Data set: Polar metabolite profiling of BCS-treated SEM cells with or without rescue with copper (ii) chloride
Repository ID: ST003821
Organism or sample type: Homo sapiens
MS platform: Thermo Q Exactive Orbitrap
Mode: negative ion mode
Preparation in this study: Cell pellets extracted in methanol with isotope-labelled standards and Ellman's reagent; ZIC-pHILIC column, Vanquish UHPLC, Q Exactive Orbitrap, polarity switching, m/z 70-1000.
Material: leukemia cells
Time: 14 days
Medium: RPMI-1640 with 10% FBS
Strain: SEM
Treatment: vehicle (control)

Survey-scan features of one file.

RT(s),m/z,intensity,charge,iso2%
111,316.011,3.2e5,-,-
111,288.016,2.6e5,-,-
112,447.135,1.8e6,1,-
112,227.202,1.7e6,1,-
112,422.765,1.5e6,-,-
112,420.033,1.1e6,-,-
112,105.751,1.1e6,-,-
112,744.558,9.8e5,-,-
112,179.017,9.4e5,-,-
112,868.577,9.4e5,1,-
112,94.753,9.3e5,-,-
112,337.012,9.2e5,-,-
112,290.990,8.5e5,-,-
112,122.991,7.9e5,-,-
112,815.032,7.4e5,-,-
112,418.805,6.1e5,-,-
112,427.250,5.7e5,-,-
112,485.992,5.6e5,-,-
112,182.028,5.3e5,-,-
112,382.614,5.3e5,-,-
112,229.986,5.2e5,-,-
112,375.451,5.1e5,-,-
112,506.978,4.6e5,-,-
112,261.980,3.4e5,-,-
112,235.170,3.2e5,-,-
113,366.983,7.6e5,-,-
113,348.037,1.6e6,-,-
113,818.561,1.4e6,-,-
113,212.002,1.1e6,-,-
113,379.039,1.1e6,-,-
113,426.988,1.1e6,-,-
113,305.019,8.9e5,-,-
113,870.593,8.4e5,1,-
113,227.997,7.5e5,-,-
113,318.998,6.5e5,-,-
113,233.155,6.5e5,-,-
113,844.578,6.5e5,-,-
113,239.060,6.5e5,-,-
113,363.978,6.1e5,-,-
113,239.129,6.1e5,-,-
113,822.584,5.8e5,-,-
113,154.984,5.2e5,-,-
113,338.106,4.7e5,-,-
113,716.527,4.2e5,-,-
113,386.074,4.1e5,-,-
113,236.105,3.1e5,-,-
113,241.145,2.5e5,-,-
115,456.973,1.8e6,-,-
115,792.545,1.8e6,1,-
115,299.202,1.1e6,-,-
115,228.023,9.4e5,-,-
115,251.483,9.3e5,-,-
115,339.254,9.2e5,1,-
115,365.993,7.6e5,-,-
115,154.996,6.2e5,-,-
115,745.562,5.0e5,-,-
115,289.024,4.2e5,-,-
115,274.476,4.0e5,-,-
115,806.596,3.5e5,-,-
115,269.213,3.0e5,-,-
115,171.988,2.6e5,-,-
116,393.022,1.7e6,1,15
116,335.223,5.2e5,-,-
116,332.974,4.4e5,-,-
116,223.028,4.3e5,-,-
116,552.273,4.2e5,-,-
116,311.223,3.5e5,-,-
116,269.139,7.2e5,-,-
116,458.970,7.2e5,1,-
116,352.981,7.1e5,-,-
116,205.160,6.8e5,-,-
116,193.091,5.3e5,-,-
116,301.218,4.9e5,-,-
116,248.080,4.7e5,-,-
116,503.973,4.7e5,1,-
116,307.155,3.2e5,-,-
116,251.165,2.5e5,-,-
116,252.481,2.5e5,-,-
116,307.192,2.4e5,-,-
116,313.239,2.3e5,-,-
116,277.181,2.1e5,-,-
116,253.217,1.8e5,-,-
116,250.145,1.7e5,-,-
118,258.008,1.5e6,1,-
118,349.978,1.2e6,-,-
118,185.155,1.0e6,-,-
118,313.181,9.8e5,-,-
118,551.957,7.1e5,-,-
118,193.008,5.1e5,-,-
118,354.102,4.1e5,-,-
118,457.975,4.0e5,-,-
118,300.205,3.3e5,-,-
118,640.905,3.1e5,-,-
118,228.023,3.0e5,-,-
118,526.257,2.9e5,-,-
118,761.552,2.9e5,-,-
118,422.012,2.1e5,-,-
118,225.150,2.0e5,-,-
118,301.145,1.8e5,-,-
118,243.161,1.8e5,-,-
118,351.182,1.7e5,-,-
118,356.119,1.6e5,-,-
118,553.276,1.6e5,-,-
118,241.181,1.5e5,-,-
118,305.176,1.5e5,-,-
118,292.192,1.2e5,-,-
118,283.192,1.1e5,-,-
119,528.273,8.6e5,1,-
119,321.208,2.7e5,-,-
119,515.991,1.9e5,-,-
119,442.921,1.2e5,-,-
119,763.567,1.6e6,1,15
119,163.113,3.6e5,-,-
119,253.145,3.5e5,-,-
119,211.134,3.3e5,-,-
119,505.186,2.6e5,-,-
119,248.973,2.6e5,-,-
119,616.474,2.5e5,-,-
119,319.192,2.4e5,-,-
119,209.155,2.2e5,-,-
119,169.124,2.2e5,-,-
119,215.129,2.0e5,-,-
119,835.594,1.9e5,-,-
119,673.486,1.7e5,-,-
119,379.176,1.6e5,-,-
119,183.139,1.5e5,-,-
119,295.155,1.4e5,-,-
119,325.166,1.4e5,-,-
119,297.170,1.3e5,-,-
119,579.936,1.3e5,-,-
119,146.025,1.3e5,-,-
119,265.181,1.2e5,-,-
119,484.305,1.2e5,-,-
120,639.902,6.3e5,-,-
120,249.150,3.8e5,-,-
120,345.172,1.9e5,-,-
120,506.290,1.5e5,-,-
120,849.613,9.2e5,1,-
120,860.617,5.8e5,1,-
120,332.984,4.8e5,-,-
120,257.981,3.1e5,-,-
120,213.150,2.9e5,-,-
120,776.566,2.8e5,-,-
120,521.182,2.4e5,1,-
120,240.034,2.3e5,-,-
120,363.182,2.2e5,-,-
120,279.160,1.9e5,-,-
120,299.166,1.9e5,-,-
120,337.202,1.9e5,-,-
120,220.147,1.8e5,-,-
120,856.614,1.6e5,-,-
120,575.995,1.5e5,-,-
120,593.943,1.4e5,-,-
120,288.994,1.4e5,-,-
120,229.145,1.3e5,-,-
120,264.061,1.2e5,-,-
120,282.020,1.2e5,-,-
120,500.104,1.1e5,-,-
122,376.973,5.0e5,1,-
122,331.192,4.7e5,-,-
122,262.064,4.0e5,-,-
122,347.187,3.2e5,1,-
122,477.080,1.4e5,-,-
122,551.192,1.3e5,-,-
122,356.081,1.2e5,-,-
122,464.316,1.0e5,-,-
122,386.934,1.0e5,-,-
122,226.181,6.6e5,-,-
122,498.290,6.1e5,1,-
122,357.135,4.9e5,1,-
122,317.213,3.9e5,-,-
122,199.134,2.7e5,-,-
122,327.218,2.5e5,-,-
122,303.161,2.0e5,-,-
122,263.165,1.6e5,-,-
122,485.084,1.6e5,-,-
122,353.234,1.5e5,-,-
122,237.483,1.4e5,-,-
122,752.561,1.3e5,-,-
122,323.150,1.3e5,-,-
122,313.145,1.2e5,-,-
122,804.581,1.2e5,-,-
122,255.124,1.2e5,-,-
122,307.213,1.2e5,-,-
122,350.206,1.1e5,-,-
122,237.150,9.7e4,-,-
123,355.119,3.2e5,-,-
123,480.310,2.8e5,-,-
123,253.181,2.5e5,-,-
123,355.249,1.4e5,-,-
123,646.617,9.7e4,-,-
123,500.279,9.6e4,-,-
123,478.295,9.6e4,-,-
123,315.197,1.6e6,1,-
123,354.962,1.2e6,1,34
123,591.945,7.2e5,1,-
123,201.113,4.9e5,-,-
123,177.092,4.4e5,-,-
123,371.114,3.6e5,1,-
123,153.092,3.0e5,-,-
